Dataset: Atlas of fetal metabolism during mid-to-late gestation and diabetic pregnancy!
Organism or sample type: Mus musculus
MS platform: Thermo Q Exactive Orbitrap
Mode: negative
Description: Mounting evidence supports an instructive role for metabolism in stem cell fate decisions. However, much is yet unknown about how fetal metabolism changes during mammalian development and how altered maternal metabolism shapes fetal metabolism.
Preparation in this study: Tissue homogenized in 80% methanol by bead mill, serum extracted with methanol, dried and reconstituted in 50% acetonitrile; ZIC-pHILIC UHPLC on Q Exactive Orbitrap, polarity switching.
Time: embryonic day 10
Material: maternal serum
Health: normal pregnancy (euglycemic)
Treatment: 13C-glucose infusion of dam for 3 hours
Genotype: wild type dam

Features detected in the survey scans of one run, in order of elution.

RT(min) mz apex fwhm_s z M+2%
22.93 234.1488 1.8e4 13 - -
22.93 277.1832 1.8e4 17 - -
22.93 274.1802 1.7e4 13 - -
22.93 207.0105 1.7e4 13 - -
22.93 305.2143 1.7e4 17 - -
22.93 361.2584 1.6e4 17 - -
22.93 299.2578 1.6e4 17 - -
22.93 207.1375 1.5e4 20 - -
22.93 388.8899 1.4e4 262 - -
22.98 189.1300 7.6e4 17 - -
22.98 490.8717 4.2e4 20 - -
22.98 492.8694 3.4e4 16 - -
22.98 488.8750 2.6e4 13 - -
22.98 226.1797 1.9e4 41 - -
22.98 248.1644 1.9e4 16 - -
22.98 496.8353 1.5e4 87 - -
22.98 236.1645 1.4e4 20 - -
22.98 380.8604 1.4e4 69 - -
23.04 235.1802 1.0e5 20 1 -
23.04 232.9233 8.0e4 41 - -
23.04 173.9559 7.9e4 40 1 -
23.04 247.1804 3.0e4 16 - -
23.04 310.9008 2.6e4 27 - -
23.04 160.0750 2.5e4 20 - -
23.04 133.0641 2.4e4 20 - -
23.04 278.1861 2.2e4 20 - -
23.04 484.8771 2.1e4 73 - -
23.04 420.8486 1.8e4 341 - -
23.04 329.2867 1.6e4 27 - -
23.04 233.9229 1.6e4 37 - -
23.04 510.8733 1.4e4 76 - -
23.09 233.1898 4.1e4 17 - -
23.09 208.9332 2.6e4 45 - -
23.09 163.1110 2.3e4 17 - -
23.09 221.1809 2.2e4 41 - -
23.09 219.2091 1.7e4 31 - -
23.09 174.9455 1.6e4 290 - -
23.09 167.0808 1.5e4 41 - -
23.15 183.0299 9.5e4 30 - -
23.15 235.9522 5.2e4 24 - -
23.15 343.0618 4.1e4 70 - -
23.15 248.9720 3.9e4 20 - -
23.15 182.9963 3.9e4 33 - -
23.15 167.1174 2.4e4 24 - -
23.15 127.9465 1.3e4 49 - -
23.20 191.0181 2.1e5 49 1 13
23.20 182.9350 1.3e5 39 - -
23.20 182.9540 9.2e4 190 - -
23.20 194.9044 5.8e4 59 - -
23.20 184.9316 3.9e4 39 - -
23.20 184.9513 3.0e4 117 - -
23.20 329.0288 2.2e4 24 - -
23.20 94.9755 1.9e4 55 - -
23.26 182.8963 1.1e5 25 - -
23.26 184.9663 7.5e4 21 - -
23.26 120.0438 3.7e4 28 - -
23.26 94.9541 3.5e4 80 - -
23.26 164.0098 1.7e4 35 - -
23.26 272.8819 1.5e4 49 - -
23.32 182.9294 3.9e4 25 - -
23.38 411.0878 6.3e4 63 1 -
23.38 291.0821 3.3e4 49 - -
23.38 315.0399 1.3e4 28 - -
23.44 95.9785 1.6e5 198 - -
23.44 184.9888 3.7e4 57 - -
23.50 94.9685 4.1e4 31 - -
23.50 96.9832 2.6e4 173 - -
23.50 166.0293 2.2e4 72 - -
23.50 166.0597 1.4e4 111 - -
23.56 96.9758 1.1e5 194 - -
23.56 182.9958 3.7e4 18 - -
23.56 182.9799 3.4e4 25 - -
23.56 335.9006 2.7e4 149 - -
23.62 135.9434 2.4e5 118 1 41
23.62 182.8984 1.0e5 14 - -
23.62 182.9296 4.2e4 32 - -
23.62 94.9549 3.3e4 29 - -
23.62 116.9327 3.0e4 97 - -
23.62 95.0042 2.7e4 52 - -
23.62 165.9972 1.6e4 25 - -
23.62 396.0236 1.4e4 115 - -
23.68 336.8969 9.8e4 180 1 14
23.68 182.9709 7.9e4 488 - -
23.68 440.8702 2.7e4 164 - -
23.68 166.1109 1.4e4 36 - -
23.74 343.9931 9.8e4 111 - -
23.80 114.9346 6.0e4 108 - -
23.80 132.9277 2.1e4 150 - -
23.86 94.9688 3.7e4 65 - -
23.86 344.0041 3.3e4 79 - -
23.86 171.4974 2.6e4 86 - -
23.98 439.8736 1.4e4 182 - -
24.03 184.9512 2.7e4 46 - -
24.03 184.9528 2.6e4 18 - -
24.03 344.9963 1.4e4 93 - -
24.03 169.0853 1.3e4 57 - -
24.09 95.0032 3.4e4 64 - -
24.21 112.9593 5.1e4 430 - -
24.27 182.9957 3.7e4 39 - -
24.27 182.9453 3.6e4 50 - -
24.27 182.9783 3.4e4 33 - -
24.27 139.9364 1.4e4 122 - -
24.45 166.0774 1.9e4 36 - -
24.45 480.8624 1.4e4 193 - -
24.57 183.0276 1.1e5 65 - -
24.57 182.9872 1.1e5 54 - -
24.57 185.0261 3.7e4 22 - -
24.57 169.0854 1.4e4 32 - -
24.64 182.9557 9.3e4 54 - -
24.64 184.9857 3.9e4 36 - -
24.64 182.9808 2.6e4 58 - -
24.76 182.9901 1.2e5 83 - -
24.76 184.8923 3.9e4 18 - -
24.76 94.9889 2.8e4 79 - -
24.76 94.9546 2.8e4 18 - -
24.81 379.9072 2.2e4 158 - -
24.87 182.9420 1.6e4 43 - -
24.94 95.0041 2.3e4 47 - -
24.99 94.9823 1.4e4 68 - -
25.05 182.8983 9.3e4 43 - -
25.05 167.0521 1.8e4 155 - -
25.11 184.9509 3.0e4 118 - -
25.29 182.9296 4.5e4 47 - -
25.29 167.0519 2.1e4 14 - -
25.35 380.9037 3.9e4 203 - -
25.35 166.0758 2.5e4 32 - -
25.53 182.9864 9.3e4 18 - -
25.59 182.9375 1.1e5 29 - -
25.59 182.8979 1.1e5 29 - -
25.59 184.8941 3.3e4 50 - -
25.59 94.9545 1.9e4 82 - -
25.59 182.9419 1.7e4 29 - -
25.65 182.9961 3.9e4 39 - -
25.65 94.9913 3.8e4 60 - -
25.65 166.0308 2.4e4 89 - -
25.71 182.9873 1.2e5 46 - -
25.77 182.9464 3.2e4 35 - -
25.88 182.9350 1.3e5 102 - -
25.88 183.0265 1.1e5 43 - -
25.88 184.9321 3.9e4 57 - -
25.95 182.8959 9.0e4 25 - -
25.95 182.9294 4.2e4 28 - -
25.95 184.8916 3.0e4 39 - -
26.00 167.0521 2.1e4 43 - -
26.06 183.0298 9.5e4 14 - -
26.06 165.9961 2.2e4 82 - -
26.24 166.0453 1.7e4 143 - -
26.29 183.0276 1.1e5 18 - -
26.29 185.0268 3.8e4 53 - -
26.35 184.9508 3.0e4 45 - -
26.35 169.0854 1.6e4 113 - -
26.41 182.9297 5.6e4 35 - -
26.41 184.9346 3.2e4 14 - -
26.47 184.9676 5.8e4 35 - -
26.47 79.9554 2.6e4 240 - -
26.53 182.9783 3.0e4 21 - -
26.59 167.0521 1.9e4 39 - -
26.59 183.0002 1.3e4 42 - -
26.70 182.9910 1.2e5 25 - -
26.70 343.9932 7.3e4 14 - -
26.82 166.0289 2.7e4 98 - -
26.94 182.8977 1.1e5 66 - -
27.00 183.0300 8.4e4 25 - -
27.00 185.0282 2.7e4 25 - -
27.00 166.1110 1.7e4 25 - -
27.05 182.9304 5.4e4 25 - -
27.11 182.9792 3.1e4 35 - -
27.11 167.0521 2.1e4 45 - -
27.17 169.0855 1.8e4 49 - -
27.35 182.9866 1.0e5 32 - -
27.35 94.9914 2.3e4 35 - -
27.47 182.8992 6.3e4 14 - -
27.47 185.0257 4.1e4 39 - -
27.70 184.9293 1.9e4 21 - -
